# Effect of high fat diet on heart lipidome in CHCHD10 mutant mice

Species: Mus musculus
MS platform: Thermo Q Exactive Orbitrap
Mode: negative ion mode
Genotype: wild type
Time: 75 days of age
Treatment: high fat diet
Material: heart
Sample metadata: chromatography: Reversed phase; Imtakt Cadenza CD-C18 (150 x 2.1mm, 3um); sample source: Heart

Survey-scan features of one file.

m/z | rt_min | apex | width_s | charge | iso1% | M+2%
615.4064 | 10.90 | 1.3e5 | 10 | 1 | 44 | 8
569.4007 | 10.90 | 7.8e4 | 10 | 1 | 37 | -
767.4891 | 10.92 | 1.5e5 | 10 | 1 | 47 | 12
644.3969 | 10.94 | 5.3e4 | 11 | 1 | 37 | -
618.3810 | 10.94 | 5.3e4 | 10 | 1 | 38 | -
841.5049 | 11.11 | 2.2e5 | 11 | 1 | 49 | 14
911.4634 | 11.15 | 9.0e4 | 13 | 2 | 96 | -
903.4657 | 11.17 | 5.2e4 | 14 | 2 | 116 | -
605.4075 | 11.24 | 9.9e4 | 11 | 1 | 41 | 10
624.4263 | 11.24 | 5.7e4 | 11 | 1 | 35 | 5
658.4126 | 11.26 | 9.6e4 | 11 | 1 | 35 | 9
867.5208 | 11.28 | 5.4e4 | 11 | 1 | 51 | 17
885.4924 | 11.44 | 7.7e4 | 12 | 1 | 54 | 20
945.4900 | 11.49 | 2.9e5 | 12 | 1 | 55 | 16
1013.4779 | 11.49 | 7.5e4 | 12 | 1 | 45 | 15
1030.4674 | 11.49 | 5.2e4 | 11 | 1 | 57 | -
764.5524 | 11.51 | 7.8e4 | 11 | 1 | 45 | 11
443.2484 | 11.63 | 9.9e4 | 15 | 1 | 38 | -
743.4891 | 11.82 | 7.6e4 | 18 | 1 | 48 | 16
861.4923 | 11.92 | 5.5e4 | 10 | 1 | 51 | 13
793.5046 | 11.95 | 4.5e5 | 10 | 1 | 49 | 13
867.5206 | 11.95 | 1.5e5 | 11 | 1 | 52 | 17
876.4819 | 11.95 | 6.5e4 | 14 | 1 | 57 | 53
927.5397 | 11.95 | 6.3e4 | 19 | 1 | 54 | 17
854.5000 | 11.97 | 4.4e5 | 14 | 1 | 56 | 18
843.5203 | 11.99 | 5.4e4 | 11 | 1 | 48 | 14
604.4632 | 12.01 | 1.4e5 | 11 | 1 | 43 | 7
949.5233 | 12.01 | 9.0e4 | 12 | 1 | 49 | 16
819.5210 | 12.11 | 7.6e4 | 11 | 1 | 50 | 17
880.5163 | 12.15 | 8.9e4 | 14 | 1 | 70 | 23
905.5217 | 12.24 | 8.1e4 | 12 | 1 | 53 | 16
837.4919 | 12.30 | 2.5e5 | 11 | 1 | 49 | 15
854.4804 | 12.30 | 1.3e5 | 11 | 1 | 35 | -
905.4797 | 12.30 | 8.8e4 | 11 | 1 | 53 | 16
632.3965 | 12.34 | 5.2e4 | 11 | 1 | 33 | -
846.5890 | 12.40 | 6.3e4 | 12 | 1 | 50 | 21
843.5206 | 12.44 | 1.1e5 | 11 | 1 | 52 | 16
574.4523 | 12.48 | 6.3e4 | 11 | 1 | 32 | -
852.4817 | 12.54 | 1.1e5 | 13 | 1 | 54 | -
869.5360 | 12.62 | 1.2e5 | 11 | 1 | 52 | 13
872.5471 | 12.64 | 1.4e5 | 25 | 1 | 49 | 18
470.1986 | 12.68 | 8.0e4 | 11 | 1 | 38 | -
538.1862 | 12.68 | 6.9e4 | 12 | 1 | 32 | -
634.8826 | 12.68 | 5.8e4 | 16 | 1 | 47 | 32
870.5892 | 12.68 | 5.2e4 | 12 | 1 | 62 | 16
461.1456 | 12.70 | 5.3e4 | 10 | 1 | 19 | 47
402.1641 | 12.70 | 5.2e4 | 11 | 1 | 34 | 32
473.2835 | 12.70 | 5.0e4 | 15 | 1 | 34 | -
881.5209 | 12.73 | 5.8e5 | 11 | 1 | 55 | 16
283.2648 | 12.73 | 1.4e5 | 15 | 1 | 24 | -
856.5149 | 12.73 | 1.1e5 | 17 | - | - | -
949.5088 | 12.73 | 7.3e4 | 11 | 1 | 56 | 20
383.1903 | 12.73 | 6.5e4 | 11 | 1 | 27 | -
236.1058 | 12.73 | 4.8e4 | 29 | - | - | -
618.4786 | 12.75 | 2.0e5 | 12 | 1 | 39 | 7
806.5362 | 12.75 | 4.7e4 | 12 | 1 | 57 | -
817.5048 | 12.77 | 5.7e4 | 12 | 1 | 52 | -
1370.7824 | 12.85 | 2.0e5 | 14 | 1 | 74 | 33
574.4523 | 12.85 | 5.9e4 | 11 | 1 | 36 | -
795.5203 | 12.87 | 1.3e5 | 14 | 1 | 53 | 17
855.5062 | 12.87 | 5.4e4 | 12 | - | - | -
772.5153 | 12.97 | 7.3e4 | 14 | 1 | 45 | 14
806.5004 | 12.99 | 2.2e5 | 15 | 1 | 49 | 15
922.5629 | 13.03 | 4.4e5 | 12 | 1 | 62 | 19
887.5082 | 13.05 | 9.3e4 | 12 | 1 | 50 | 14
990.5503 | 13.05 | 8.0e4 | 12 | 1 | 61 | 22
939.5526 | 13.05 | 5.1e4 | 14 | 1 | 48 | 22
857.5206 | 13.09 | 3.3e5 | 12 | 1 | 48 | 16
947.5056 | 13.14 | 8.3e4 | 16 | 1 | 50 | -
925.5238 | 13.16 | 3.2e5 | 17 | 1 | 53 | 16
845.5362 | 13.16 | 6.4e4 | 11 | 1 | 61 | 20
1167.7033 | 13.20 | 2.7e5 | 14 | 1 | 70 | 27
660.4280 | 13.20 | 1.3e5 | 11 | 1 | 40 | 8
1235.6899 | 13.20 | 5.0e4 | 12 | - | - | -
798.5311 | 13.22 | 1.1e5 | 14 | 1 | 48 | 12
916.5347 | 13.24 | 5.9e4 | 14 | 1 | 49 | 16
848.5468 | 13.26 | 3.2e5 | 15 | 1 | 53 | 16
634.4121 | 13.26 | 1.8e5 | 11 | 1 | 36 | 9
907.5380 | 13.26 | 5.3e4 | 12 | 1 | 66 | 18
1151.7086 | 13.30 | 5.8e5 | 12 | 1 | 70 | 24
925.4787 | 13.30 | 1.2e5 | 12 | 2 | 112 | -
1219.6954 | 13.30 | 1.0e5 | 14 | 1 | 71 | 28
761.5470 | 13.30 | 6.4e4 | 12 | 1 | 48 | -
793.5045 | 13.32 | 5.5e4 | 16 | - | - | -
917.4815 | 13.38 | 3.6e5 | 15 | 2 | 102 | -
784.4943 | 13.38 | 3.3e5 | 12 | 1 | 51 | 15
782.5364 | 13.38 | 5.8e4 | 12 | 1 | 50 | 11
951.4753 | 13.38 | 5.4e4 | 14 | 2 | 96 | -
852.4820 | 13.40 | 5.8e4 | 12 | 1 | 49 | -
856.5155 | 13.44 | 6.3e4 | 16 | - | - | -
951.5388 | 13.51 | 6.6e4 | 18 | 1 | 54 | 19
743.4888 | 13.51 | 5.4e4 | 23 | 1 | 44 | -
839.5205 | 13.53 | 5.7e4 | 13 | 1 | 48 | -
1193.7191 | 13.53 | 5.4e4 | 13 | 1 | 72 | -
822.5316 | 13.55 | 6.1e5 | 12 | 1 | 51 | -
821.5358 | 13.55 | 1.5e5 | 25 | - | - | -
890.5195 | 13.55 | 1.0e5 | 13 | 1 | 51 | -
974.5197 | 13.55 | 7.4e4 | 21 | - | - | -
733.5213 | 13.57 | 5.4e4 | 13 | 1 | 54 | -
1177.7234 | 13.61 | 2.8e5 | 12 | 1 | 65 | 26
795.5198 | 13.63 | 5.3e5 | 12 | 1 | 53 | 18
1474.8293 | 13.63 | 1.7e5 | 13 | 1 | 82 | 41
1245.7102 | 13.63 | 5.2e4 | 15 | 1 | 72 | 38
892.5337 | 13.65 | 1.1e5 | 14 | 1 | 53 | 17
652.4571 | 13.65 | 9.4e4 | 13 | 1 | 40 | -
983.5383 | 13.65 | 7.6e4 | 12 | 1 | 51 | -
863.5075 | 13.65 | 6.1e4 | 12 | 1 | 54 | -
966.5492 | 13.67 | 2.8e5 | 12 | 1 | 59 | 18
915.5521 | 13.67 | 1.8e5 | 12 | 1 | 49 | -
1034.5371 | 13.67 | 9.4e4 | 12 | 1 | 54 | 18
1000.5338 | 13.67 | 7.0e4 | 18 | 1 | 59 | 22
841.5362 | 13.67 | 6.7e4 | 12 | 1 | 47 | -
888.5336 | 13.67 | 6.5e4 | 12 | 1 | 53 | -
884.5357 | 13.69 | 1.3e5 | 17 | 1 | 30 | 11
930.4881 | 13.69 | 1.1e5 | 13 | 2 | 89 | -
904.5128 | 13.69 | 8.4e4 | 14 | 1 | 53 | 22
557.4581 | 13.73 | 9.5e4 | 16 | 1 | 36 | -
901.5443 | 13.75 | 2.8e5 | 12 | 1 | 61 | 20
1017.4958 | 13.75 | 6.9e4 | 13 | - | - | -
745.5040 | 13.79 | 3.0e5 | 12 | 1 | 49 | 11
966.4968 | 13.79 | 9.2e4 | 13 | 1 | 60 | -
854.4813 | 13.79 | 4.9e4 | 13 | - | - | -
949.5075 | 13.81 | 1.9e5 | 13 | 1 | 58 | 20
837.4911 | 13.81 | 1.1e5 | 11 | 1 | 45 | -
834.5093 | 13.83 | 2.0e5 | 11 | 1 | 62 | 18
924.5778 | 13.83 | 1.1e5 | 13 | 1 | 76 | 19
719.5358 | 13.85 | 5.9e5 | 12 | 1 | 42 | 10
787.5237 | 13.85 | 1.1e5 | 12 | 1 | 59 | 18
736.5260 | 13.85 | 6.0e4 | 13 | 1 | 46 | -
722.4994 | 13.87 | 6.6e4 | 12 | 1 | 44 | -
743.4902 | 13.89 | 6.3e4 | 13 | 1 | 48 | -
916.5326 | 13.93 | 1.1e5 | 21 | 1 | 62 | -
907.5361 | 13.95 | 4.6e5 | 12 | 1 | 61 | 17
839.5066 | 14.01 | 5.9e5 | 12 | 1 | 53 | 14
856.4966 | 14.03 | 2.8e5 | 12 | 1 | 46 | 10
760.4934 | 14.03 | 2.5e5 | 13 | 1 | 49 | 14
924.4834 | 14.03 | 8.6e4 | 12 | 1 | 52 | -
975.4792 | 14.03 | 7.0e4 | 11 | 1 | 43 | -
723.4618 | 14.03 | 7.0e4 | 15 | - | - | -
907.4940 | 14.05 | 1.9e5 | 12 | 1 | 52 | 11
901.4771 | 14.05 | 7.2e4 | 12 | 1 | 53 | -
897.4671 | 14.05 | 6.0e4 | 13 | 1 | 43 | -
855.4782 | 14.05 | 5.3e4 | 12 | - | - | -
891.4793 | 14.07 | 8.6e4 | 14 | 1 | 43 | -
588.4671 | 14.09 | 3.2e5 | 13 | 1 | 40 | 9
828.4810 | 14.09 | 1.5e5 | 11 | 1 | 80 | -
896.4687 | 14.09 | 5.9e4 | 9 | - | - | -
813.5385 | 14.15 | 2.3e5 | 12 | - | - | -
762.5404 | 14.15 | 1.4e5 | 13 | 1 | 52 | -
735.5215 | 14.15 | 6.1e4 | 13 | - | - | -
1017.4957 | 14.15 | 5.8e4 | 11 | - | - | -
1095.5115 | 14.17 | 1.0e5 | 19 | - | - | -
950.5159 | 14.17 | 8.5e4 | 23 | - | - | -
1146.5122 | 14.17 | 7.1e4 | 13 | 1 | 51 | -
830.5276 | 14.17 | 5.8e4 | 14 | - | - | -
1157.4811 | 14.17 | 5.7e4 | 8 | 1 | 67 | -
877.2151 | 14.17 | 5.1e4 | 8 | - | - | -
1091.4818 | 14.17 | 4.7e4 | 19 | - | - | -
798.5293 | 14.19 | 4.1e5 | 12 | 1 | 50 | 18
814.5404 | 14.19 | 3.4e5 | 12 | 1 | 63 | -
1027.5244 | 14.19 | 2.5e5 | 17 | - | - | -
1000.5037 | 14.19 | 1.0e5 | 16 | - | - | -
1575.1105 | 14.19 | 1.0e5 | 8 | 1 | 74 | -
1140.4938 | 14.19 | 8.2e4 | 17 | - | - | -
1089.4922 | 14.19 | 8.0e4 | 13 | - | - | -
782.5342 | 14.19 | 7.6e4 | 5 | 1 | 25 | -
928.5382 | 14.19 | 7.4e4 | 16 | - | - | -
1094.4963 | 14.19 | 7.0e4 | 9 | - | - | -
309.1706 | 14.19 | 5.7e4 | 13 | - | - | -
786.5070 | 14.19 | 5.5e4 | 10 | - | - | -
871.5505 | 14.19 | 5.3e4 | 13 | - | - | -
1029.5321 | 14.19 | 5.1e4 | 15 | - | - | -
994.5219 | 14.21 | 1.6e5 | 12 | 1 | 54 | -
1022.4896 | 14.21 | 1.5e5 | 14 | 1 | 82 | -
988.5396 | 14.21 | 1.2e5 | 14 | 1 | 87 | 47
1015.6411 | 14.21 | 1.0e5 | 10 | - | - | -
1062.5053 | 14.21 | 9.3e4 | 21 | 1 | 51 | -
685.5261 | 14.21 | 7.0e4 | 9 | 1 | 63 | -
1080.5373 | 14.21 | 6.3e4 | 17 | - | - | -
473.2821 | 14.21 | 6.3e4 | 7 | - | - | -
1133.4743 | 14.21 | 5.1e4 | 13 | 1 | 86 | -
1056.5287 | 14.21 | 4.7e4 | 15 | - | - | -
959.5368 | 14.23 | 6.1e5 | 17 | 1 | 54 | 18
875.6529 | 14.23 | 1.3e5 | 14 | - | - | -
1090.4800 | 14.23 | 8.5e4 | 15 | - | - | -
977.5324 | 14.23 | 8.5e4 | 22 | - | - | -
975.5173 | 14.23 | 6.3e4 | 17 | - | - | -
1039.4833 | 14.23 | 5.6e4 | 5 | - | - | -
1043.4985 | 14.23 | 5.2e4 | 14 | 1 | 93 | -
643.4347 | 14.23 | 5.0e4 | 14 | 1 | 48 | -
926.5326 | 14.25 | 4.1e5 | 12 | 1 | 58 | -
1004.5186 | 14.25 | 3.5e5 | 15 | 1 | 58 | 28
1028.5302 | 14.25 | 1.4e5 | 16 | - | - | -
949.5072 | 14.25 | 1.3e5 | 17 | - | - | -
218.6426 | 14.25 | 1.2e5 | 12 | - | - | -
749.5448 | 14.25 | 1.0e5 | 12 | 1 | 66 | -
1020.4956 | 14.25 | 7.9e4 | 15 | - | - | -
1065.4860 | 14.25 | 7.2e4 | 7 | 1 | 55 | -
218.8936 | 14.25 | 4.9e4 | 13 | - | - | -
958.5221 | 14.26 | 3.3e5 | 16 | - | - | -
